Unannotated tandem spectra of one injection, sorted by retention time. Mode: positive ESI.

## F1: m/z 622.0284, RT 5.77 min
<m_z>131.9572 227.9345 274.9389 287.9478 288.9861 298.0489 306.1242 361.9052 388.8414 391.9689 391.9977 410.9231 413.9820 433.9646 516.0315 521.4715 523.7441 529.6682 540.0007 554.0896 558.0159 622.0347</m_z>
<intensity>17.4 10.6 8.3 18.8 8.3 9.6 11.9 9.6 8.3 10.6 10.1 8.3 7.8 9.2 10.1 13.3 8.3 9.2 14.2 11.5 11.0 100.0</intensity>

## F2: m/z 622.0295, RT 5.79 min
<m_z>129.0533 222.9358 240.9664 243.9459 246.9226 254.9255 289.9482 308.9750 331.9668 334.9223 351.9588 352.9477 377.9817 413.9882 419.0999 423.0798 478.9886 482.9602 539.9939 554.8139 559.0334 622.0256</m_z>
<intensity>10.7 7.0 10.7 9.6 6.6 6.6 17.7 14.8 7.4 7.8 8.5 7.4 7.8 7.4 7.8 9.2 6.3 7.8 7.0 7.0 8.1 100.0</intensity>

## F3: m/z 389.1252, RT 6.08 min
<m_z>84.0458 115.0787 149.0598 197.0033 207.0190 244.0705 257.0819 277.9473 303.0210 304.2152 317.0748 340.8987 341.0522 341.8198 359.0781 360.0807 373.0336 374.4026 389.1258</m_z>
<intensity>8.4 7.6 8.0 8.0 11.6 8.0 7.6 5.6 6.0 4.8 17.2 5.6 8.4 8.0 18.8 12.0 5.6 11.2 100.0</intensity>

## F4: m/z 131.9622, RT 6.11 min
<m_z>105.9416 117.9402 121.9642 122.0173 123.9621 131.9598</m_z>
<intensity>5.9 3.7 100.0 5.2 16.7 22.2</intensity>

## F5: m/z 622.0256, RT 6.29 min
<m_z>243.9406 269.9330 269.9607 281.0089 289.9261 289.9591 335.0921 392.0001 393.9727 403.0775 410.8569 420.8277 428.3727 444.9919 464.9313 475.8949 477.9970 509.2104 527.2469 537.4730 592.2641 622.0289</m_z>
<intensity>10.3 9.9 14.2 9.9 11.2 11.6 14.6 10.3 11.6 13.3 11.6 11.6 10.7 11.6 11.2 11.2 15.5 11.2 12.9 10.3 14.6 100.0</intensity>

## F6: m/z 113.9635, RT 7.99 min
<m_z>90.9457 90.9832 91.0012 92.9966 100.9144 100.9427 100.9547 102.0032 102.9977 107.9433 112.0299 113.9645</m_z>
<intensity>16.4 13.6 91.5 18.1 7.3 16.4 13.6 21.5 15.3 15.8 16.4 100.0</intensity>

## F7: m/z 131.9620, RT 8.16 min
<m_z>113.9622 121.9662 122.9565 123.9531 131.9619</m_z>
<intensity>3.4 100.0 6.4 3.4 39.3</intensity>

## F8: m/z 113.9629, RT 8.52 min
<m_z>90.9487 91.0003 92.9990 102.0117 103.0110 104.0117 113.9638</m_z>
<intensity>56.1 100.0 25.0 34.5 45.7 19.8 68.1</intensity>

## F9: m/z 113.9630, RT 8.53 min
<m_z>81.9943 90.9451 91.0011 93.0059 94.9766 100.0053 100.9428 101.0041 102.0127 103.0057 113.9646</m_z>
<intensity>53.2 65.4 55.1 16.7 16.7 15.4 23.1 34.6 22.4 37.8 100.0</intensity>

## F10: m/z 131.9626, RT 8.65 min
<m_z>113.9641 121.9647 123.9619 124.9202 131.9628</m_z>
<intensity>5.0 100.0 8.4 4.6 40.0</intensity>

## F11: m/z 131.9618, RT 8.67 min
<m_z>121.9663 123.9632 131.9610</m_z>
<intensity>100.0 5.2 19.1</intensity>

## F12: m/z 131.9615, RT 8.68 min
<m_z>103.9450 107.9407 121.9656 122.9851 123.9643 131.9610</m_z>
<intensity>5.5 3.3 100.0 3.5 4.8 31.2</intensity>

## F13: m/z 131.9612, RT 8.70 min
<m_z>103.9498 107.9407 108.9379 109.0288 112.9658 113.9599 121.9646 123.9658 131.9605</m_z>
<intensity>6.2 10.6 3.0 5.8 3.5 3.5 100.0 8.6 43.8</intensity>

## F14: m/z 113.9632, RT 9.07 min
<m_z>87.9936 89.9345 91.0012 91.9997 99.0243 99.9459 100.9439 102.0093 104.0076 113.9632</m_z>
<intensity>17.8 13.4 58.6 20.4 17.8 12.7 15.3 13.4 28.0 100.0</intensity>

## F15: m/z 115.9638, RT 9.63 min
<m_z>74.9394 84.9390 87.9909 90.9987 91.9990 92.9982 95.0037 104.0075 104.9284 105.0091 115.9640</m_z>
<intensity>17.3 11.3 9.3 11.3 100.0 43.1 10.5 34.7 4.8 10.5 7.3</intensity>

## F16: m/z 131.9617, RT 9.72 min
<m_z>121.9668 123.9636 123.9908 131.9614</m_z>
<intensity>100.0 11.2 3.4 42.7</intensity>

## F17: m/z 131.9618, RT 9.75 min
<m_z>103.9445 121.9662 122.9711 123.9627 131.9615</m_z>
<intensity>4.0 100.0 3.7 4.8 32.8</intensity>

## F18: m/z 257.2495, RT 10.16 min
<m_z>85.1013 103.0784 105.0247 115.9170 117.0911 121.9581 125.0731 125.0963 125.1410 141.9847 149.1402 157.0170 173.1681 179.0737 186.0235 205.1853 212.1403 216.9792 219.2135 221.1975 245.1550 257.2494</m_z>
<intensity>5.4 8.8 5.7 6.7 9.1 5.2 10.6 5.2 7.8 5.7 6.5 6.0 8.3 7.0 6.0 6.7 5.2 6.7 6.2 7.8 7.8 100.0</intensity>

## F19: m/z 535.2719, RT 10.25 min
<m_z>212.1353 255.0658 265.1252 365.9334 377.8672 405.1984 406.2059 418.2189 419.2165 419.2472 421.1984 433.2119 434.1929 434.2460 435.2021 435.2548 447.2213 465.7112 507.2384 507.2708 508.5606 535.2717</m_z>
<intensity>1.6 1.5 1.6 1.7 2.9 2.5 2.2 2.4 3.3 1.8 2.5 3.9 1.6 3.1 1.6 4.8 11.7 2.4 3.5 3.7 1.6 100.0</intensity>

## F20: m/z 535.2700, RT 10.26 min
<m_z>300.1635 317.1865 322.9120 324.0775 359.0463 390.1698 405.2081 406.2110 420.2284 421.1914 432.7538 435.2246 435.2577 436.2323 447.2239 448.2605 452.0925 461.2379 478.1618 506.2496 507.2587 535.2679</m_z>
<intensity>5.0 5.6 5.4 7.4 5.2 5.9 4.8 5.2 11.5 6.7 5.6 7.2 25.4 5.6 13.2 7.2 5.9 5.2 5.2 6.3 13.0 100.0</intensity>

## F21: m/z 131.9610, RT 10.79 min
<m_z>121.9653 122.9700 123.9628 131.9611</m_z>
<intensity>100.0 3.7 5.0 31.1</intensity>

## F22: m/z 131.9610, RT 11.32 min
<m_z>121.9659 123.9630 131.9614</m_z>
<intensity>100.0 12.3 38.0</intensity>

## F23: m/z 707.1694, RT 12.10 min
<m_z>143.1054 224.0760 261.8977 270.9782 299.0812 318.2265 353.8958 364.8962 364.9256 371.0902 430.0832 431.0986 432.0952 444.7360 445.1254 446.1242 459.8483 474.9144 627.0685 692.4901 696.2211 707.1682</m_z>
<intensity>2.4 4.2 2.6 2.1 2.0 2.6 2.0 3.1 2.3 2.3 2.0 2.0 2.4 3.2 2.1 4.9 2.8 2.0 2.0 2.2 2.6 100.0</intensity>

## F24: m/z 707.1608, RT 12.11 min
<m_z>123.0439 192.9959 210.0170 227.0439 234.9270 277.0024 287.0206 301.0584 314.8600 317.8819 333.2425 373.0877 390.7750 395.8427 397.8928 447.1127 448.7688 452.9332 461.3372 521.1375 669.1324 707.1689</m_z>
<intensity>8.2 7.9 7.5 7.9 9.7 10.1 8.6 10.9 9.7 7.9 9.7 8.2 8.2 9.0 8.2 10.5 9.7 9.7 10.9 9.0 7.9 100.0</intensity>

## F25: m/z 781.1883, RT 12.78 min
<m_z>167.0626 222.0846 225.0338 232.0496 282.0521 283.0940 299.0611 301.0569 304.0174 341.1266 356.0671 360.0242 371.1038 372.1016 375.0738 407.2106 417.0245 445.1574 447.1224 504.0740 779.4919 781.1873</m_z>
<intensity>2.4 2.5 2.9 2.2 2.9 2.2 4.2 4.8 2.4 2.4 2.6 2.8 3.3 5.1 2.2 3.5 2.2 2.7 4.1 2.9 4.8 100.0</intensity>

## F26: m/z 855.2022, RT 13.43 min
<m_z>147.0623 196.9778 207.0310 225.0433 228.0353 267.8254 268.9823 276.0716 283.0448 286.0155 299.0572 355.0673 361.0220 371.1062 373.1025 427.3286 430.0871 431.0854 445.1140 817.1948 846.5965 855.1968</m_z>
<intensity>7.1 6.8 8.1 33.7 12.0 7.3 10.0 7.3 10.2 9.3 14.4 11.7 6.6 23.9 12.9 6.8 10.2 14.6 16.8 8.8 9.8 100.0</intensity>

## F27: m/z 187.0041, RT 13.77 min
<m_z>85.0382 114.9568 116.9513 135.9682 143.9831 144.0747 145.9512 147.9527 150.9582 162.9916 163.9642 163.9869 164.9903 167.9841 168.0435 172.9677 173.9849 174.1037 175.9760 185.1156 187.0032</m_z>
<intensity>12.3 11.9 16.0 7.3 10.5 13.2 6.4 13.7 5.5 27.9 11.4 100.0 9.1 12.3 14.6 11.0 13.7 8.2 7.3 13.7 45.2</intensity>

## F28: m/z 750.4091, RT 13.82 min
<m_z>209.0787 219.0906 315.0580 331.1397 333.0705 491.1506 693.3544 694.3472 695.3605 709.3820 710.3804 711.3727 712.3876 713.3859</m_z>
<intensity>3.1 4.6 3.1 3.5 3.2 3.7 6.2 5.5 5.3 100.0 48.5 42.0 20.0 3.9</intensity>

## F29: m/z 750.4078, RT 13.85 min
<m_z>693.3547 695.3448 709.3821 710.3198 710.3857 711.3803 712.3796</m_z>
<intensity>11.5 3.2 100.0 3.0 42.5 39.6 14.9</intensity>

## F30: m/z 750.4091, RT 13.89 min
<m_z>471.1629 693.3447 694.3510 709.3811 710.3853 711.3828 712.3798 713.3882</m_z>
<intensity>3.3 9.1 6.4 100.0 48.5 31.1 14.4 3.1</intensity>

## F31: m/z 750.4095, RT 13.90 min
<m_z>693.3477 694.3678 695.3453 709.3790 710.3829 711.3792 712.3785</m_z>
<intensity>8.6 3.8 3.3 100.0 37.1 33.4 12.8</intensity>

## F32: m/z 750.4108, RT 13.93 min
<m_z>139.0647 191.1425 219.0928 282.0561 315.0558 331.1479 333.0698 387.2171 471.1485 487.1906 505.2211 677.3177 693.3504 694.3665 695.3495 709.3828 710.3887 711.3808 712.3734 713.4169</m_z>
<intensity>3.8 3.9 3.9 3.4 3.6 7.3 11.0 5.7 6.9 3.4 3.6 3.3 12.2 5.7 10.3 100.0 40.5 36.9 10.4 4.1</intensity>

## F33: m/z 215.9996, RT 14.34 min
<m_z>87.9774 140.9932 147.0142 150.9128 159.0540 162.0892 172.9990 173.9893 174.9666 174.9952 181.0962 184.8878 193.0079 193.9960 202.0176 214.2560</m_z>
<intensity>33.2 10.2 8.1 8.1 8.5 6.4 6.0 100.0 8.9 8.1 8.1 10.6 10.6 14.0 7.2 11.9</intensity>

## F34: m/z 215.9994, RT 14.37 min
<m_z>80.9500 87.9770 90.9754 133.9263 148.9769 156.0845 173.9887 174.9957 179.9742 191.1769 193.9904 203.0150 216.0024</m_z>
<intensity>11.4 46.8 4.5 3.7 5.5 5.7 100.0 3.5 5.0 6.5 3.5 6.7 12.7</intensity>

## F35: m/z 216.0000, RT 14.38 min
<m_z>80.9455 87.9774 172.9856 173.9496 173.9900 174.9916 180.9830 191.9989 202.0698 203.0035 205.0012</m_z>
<intensity>4.2 53.1 5.7 4.4 100.0 12.5 3.9 7.0 7.3 5.2 14.8</intensity>

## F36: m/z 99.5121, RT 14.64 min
<m_z>74.9405 78.9983 79.9958 83.9960 87.0082 88.0041 92.9460 93.0011 97.0087 98.0062</m_z>
<intensity>5.2 37.4 6.3 7.0 5.7 37.4 5.0 7.8 100.0 17.8</intensity>

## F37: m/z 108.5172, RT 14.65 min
<m_z>80.9308 86.0058 87.0049 88.0042 89.0085 89.9491 98.0114 98.9470 107.0158</m_z>
<intensity>5.7 11.1 9.1 13.8 18.1 7.4 100.0 9.1 10.4</intensity>

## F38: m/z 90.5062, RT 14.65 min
<m_z>78.9987 83.9959 87.0063 88.0039 89.0023</m_z>
<intensity>25.6 4.2 9.9 100.0 37.0</intensity>

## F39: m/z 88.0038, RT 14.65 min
<m_z>77.5003 81.9958 84.0032</m_z>
<intensity>100.0 19.6 20.9</intensity>

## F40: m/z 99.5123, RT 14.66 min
<m_z>74.9388 77.9984 78.9975 79.9952 83.9956 84.9872 87.0043 88.0043 89.0009 96.0111 97.0101 98.0072</m_z>
<intensity>10.6 11.4 28.1 8.9 9.8 11.8 40.2 100.0 61.8 11.0 78.5 65.0</intensity>

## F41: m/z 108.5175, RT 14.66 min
<m_z>80.9335 86.0063 87.0035 89.9273 98.0124 98.9502</m_z>
<intensity>18.1 15.6 68.8 10.6 100.0 15.6</intensity>

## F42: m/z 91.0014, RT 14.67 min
<m_z>77.9994 78.9999 79.9972 81.9967 83.9965 88.0047 89.0019 90.9981</m_z>
<intensity>5.9 14.1 22.5 3.5 12.2 100.0 41.2 3.5</intensity>

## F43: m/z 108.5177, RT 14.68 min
<m_z>77.9985 80.9315 86.0069 87.0044 88.0052 89.0098 90.9995 95.0088 96.0086 97.9508 98.0127 98.9411 99.9477</m_z>
<intensity>29.4 15.1 27.3 100.0 13.9 8.6 10.2 12.7 29.0 8.6 51.9 27.3 18.0</intensity>

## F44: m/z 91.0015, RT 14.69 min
<m_z>78.9994 79.9975 80.9314 81.9955 83.9953 85.0058 87.0053 88.0046 88.0229 89.0019 91.0017</m_z>
<intensity>26.6 17.2 5.0 3.8 11.1 3.9 11.3 100.0 13.5 24.2 11.5</intensity>

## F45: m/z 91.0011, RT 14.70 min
<m_z>77.9986 78.9995 79.0190 79.9966 87.0012 88.0042 89.0028</m_z>
<intensity>8.5 17.9 13.2 11.0 16.4 100.0 31.1</intensity>

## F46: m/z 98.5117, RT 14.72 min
<m_z>77.9983 78.9973 79.0211 79.9976 87.0044 88.0048 93.0042 95.0101 96.0087 97.0073</m_z>
<intensity>30.7 12.5 13.0 10.8 100.0 42.4 13.0 9.5 44.6 61.9</intensity>

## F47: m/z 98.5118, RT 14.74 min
<m_z>74.9395 77.9982 80.9375 81.9595 87.0038 88.0235 89.0096 96.0092 97.0093</m_z>
<intensity>12.1 33.6 10.3 8.1 92.8 6.3 13.9 100.0 16.1</intensity>

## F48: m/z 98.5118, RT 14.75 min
<m_z>77.9989 82.9960 86.0063 87.0039 88.0045 89.9590 90.0110 93.0024 95.0114 96.0093 96.9593 97.0094</m_z>
<intensity>51.6 35.6 35.6 70.1 44.8 11.9 20.6 12.4 17.5 100.0 12.4 30.9</intensity>

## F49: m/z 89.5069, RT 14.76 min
<m_z>77.9987 82.9973 87.0040 88.0064</m_z>
<intensity>22.3 3.3 100.0 3.6</intensity>

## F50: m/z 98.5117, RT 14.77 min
<m_z>77.9999 87.0041 88.0034 88.0218 96.0084 97.0102</m_z>
<intensity>17.1 100.0 15.6 7.0 48.6 19.2</intensity>

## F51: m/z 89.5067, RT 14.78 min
<m_z>77.9985 79.0173 82.9977 86.0057 87.0038 88.0018</m_z>
<intensity>18.5 3.5 8.1 12.1 100.0 4.1</intensity>

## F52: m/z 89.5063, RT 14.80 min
<m_z>77.9992 82.9936 86.0064 87.0041</m_z>
<intensity>26.2 3.6 7.8 100.0</intensity>

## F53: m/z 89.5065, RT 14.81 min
<m_z>77.0029 77.9984 79.0177 82.9967 86.0065 87.0035 88.0020</m_z>
<intensity>3.9 17.8 3.9 4.1 9.8 100.0 4.9</intensity>

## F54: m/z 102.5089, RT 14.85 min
<m_z>79.0167 88.0212 88.9452 91.0008 91.0287 91.0460 97.0292</m_z>
<intensity>61.8 100.0 5.4 11.2 25.7 11.6 8.7</intensity>

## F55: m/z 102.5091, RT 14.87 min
<m_z>77.0238 79.0157 88.0222 90.0204 91.0010 91.9636 92.0011 98.0695 99.0288</m_z>
<intensity>3.6 54.0 100.0 11.5 8.5 8.5 8.5 13.3 6.4</intensity>

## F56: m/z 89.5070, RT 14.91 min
<m_z>77.9992 86.0072 87.0042</m_z>
<intensity>23.2 6.5 100.0</intensity>

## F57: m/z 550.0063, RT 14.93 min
<m_z>115.9591 133.9704 151.9826 156.8896 179.0044 246.8523 248.9139 250.9136 251.9234 259.9328 350.9758 395.7409 481.7578 489.2252 490.7867 503.1403 510.0195 512.7244 526.9943 527.4841 528.0010 538.4987</m_z>
<intensity>17.7 20.2 14.1 12.1 12.1 11.6 16.7 10.1 13.1 11.1 15.7 17.7 11.6 11.1 10.1 12.1 15.1 11.6 100.0 24.7 10.6 19.2</intensity>

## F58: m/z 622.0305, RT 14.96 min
<m_z>115.9816 180.9724 185.9445 186.9373 221.9613 229.9176 246.9202 246.9668 247.9335 248.9709 264.9368 269.9220 269.9418 283.8762 287.9500 288.9346 333.9631 477.9972 511.6913 565.4253 587.9523 622.0318</m_z>
<intensity>5.1 5.8 5.8 6.4 6.7 5.1 10.3 5.4 6.4 9.0 9.6 8.0 8.3 6.1 6.4 6.7 9.6 5.4 5.4 11.5 6.1 100.0</intensity>

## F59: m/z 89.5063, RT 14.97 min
<m_z>77.9983 79.0023 79.9985 82.9964 83.9923 86.0069 87.0043</m_z>
<intensity>55.8 7.0 5.8 4.4 4.7 4.8 100.0</intensity>

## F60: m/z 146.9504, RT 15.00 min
<m_z>105.9596 112.9619 121.9661 122.9670 123.9629 131.9620 132.9653 133.9578 134.0449</m_z>
<intensity>6.2 7.5 100.0 12.1 74.6 80.8 9.2 21.7 4.6</intensity>

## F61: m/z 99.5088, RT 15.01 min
<m_z>76.9977 77.9992 79.0002 82.9965 86.0066 87.0036 88.0041 96.0092 97.0094</m_z>
<intensity>3.5 42.6 3.7 13.1 7.8 100.0 16.4 20.0 5.6</intensity>

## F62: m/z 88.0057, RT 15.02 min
<m_z>74.9412 77.9986 82.9971</m_z>
<intensity>15.3 100.0 44.0</intensity>

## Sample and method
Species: Citrus sinensis
Acquired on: maXis 4G
Extract: ethanol
Strain: Valencia orange
Material: leaf
Data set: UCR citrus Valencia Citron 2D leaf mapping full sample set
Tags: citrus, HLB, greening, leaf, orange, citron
